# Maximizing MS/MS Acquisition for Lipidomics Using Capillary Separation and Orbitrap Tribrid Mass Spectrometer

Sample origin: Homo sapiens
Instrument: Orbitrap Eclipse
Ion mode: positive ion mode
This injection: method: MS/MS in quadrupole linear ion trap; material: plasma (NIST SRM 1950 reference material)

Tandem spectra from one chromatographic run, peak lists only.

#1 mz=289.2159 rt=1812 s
strong (>30%): 56.9420 83.0800 95.0020 97.0160 98.9940 119.1151 121.0790 122.9900 135.1410 147.0000 148.9801 173.0710 187.0951 229.0040 271.1290
medium (5-30%): 70.9780 109.1080 163.0861

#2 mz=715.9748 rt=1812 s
strong (>30%): 384.7430 426.7191 468.8450 483.8571 510.9791 514.7401 578.9410 605.9891
medium (5-30%): 356.6830 399.7270 400.8830 425.9390 441.9731 542.7830 543.2040 563.9160 564.8810 592.0181

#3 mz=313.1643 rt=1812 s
strong (>30%): 91.0790 149.0390
medium (5-30%): 56.9551 71.0301
weak (<5%): 54.9460 69.0301 81.0151 95.0991 99.0700 109.1251 123.1430 223.0550 225.0211 227.0500 241.0400 257.1880

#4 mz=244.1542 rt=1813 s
strong (>30%): 54.9041 72.9410
medium (5-30%): 56.9360 111.9860 159.9250 183.9321 188.1140 215.9790 226.1430
weak (<5%): 58.0620 96.9321 120.8790 132.1130 157.9201 163.1680 169.9310 198.1140 209.0840

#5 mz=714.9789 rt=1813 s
strong (>30%): 383.9051 398.7890 425.8010 467.8150 482.7440 509.9131 577.9510 604.9490
medium (5-30%): 355.8470 397.7681 440.8391 483.2320 513.8151 541.8541 562.8240 563.8480 590.8750 605.2841

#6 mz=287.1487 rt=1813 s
strong (>30%): 69.0691 98.9930 111.1311 269.0370
medium (5-30%): 57.0220 62.9811 71.0680 81.0580 125.0930 146.9700 161.0010 161.9851 175.0830 177.1150 203.0250 213.0560 227.0091 270.9140

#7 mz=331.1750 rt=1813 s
strong (>30%): 98.9960
medium (5-30%): 54.9891 57.0320 68.9400 70.9311 83.0900 91.0030 94.9860 108.0430 109.1230 117.0040 121.1081 123.1450 149.0211 177.1270 229.0890 271.1000 313.2730

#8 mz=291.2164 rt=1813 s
strong (>30%): 120.9620 291.2141
medium (5-30%): 57.0021 71.0530 81.0511 84.9781 95.1030 104.9890 109.1320 123.0920 135.0881 151.0580 189.1300 197.0361 203.1081 213.0920 231.1050 273.1521

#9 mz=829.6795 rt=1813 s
strong (>30%): 184.0511
medium (5-30%): 86.0891 185.1380 646.5941 770.5341
weak (<5%): 124.9910 146.9440 186.0500 265.3110 570.4951 624.4580 645.5030 646.0891 649.8281 771.0571

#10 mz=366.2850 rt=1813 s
strong (>30%): 69.0490 70.9941 81.0080 88.0920 97.1080 101.0990 109.0620 111.0220 135.1490 149.1031 331.2440 349.3860
medium (5-30%): 58.9810 95.0401 123.0041 157.1501 284.2420 324.2850

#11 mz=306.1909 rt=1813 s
strong (>30%): 99.0881
medium (5-30%): 69.0390 73.0460 85.0170 88.1090 95.1260 107.0740 110.9560 113.0270 135.0960 150.1591 178.1301 187.0650 190.1221 218.1470 236.1450 271.1471 288.0450

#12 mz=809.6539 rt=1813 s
strong (>30%): 184.0851
medium (5-30%): 86.0851 146.9361 185.0430 626.6470 750.6570
weak (<5%): 124.9540 604.6190 625.6060
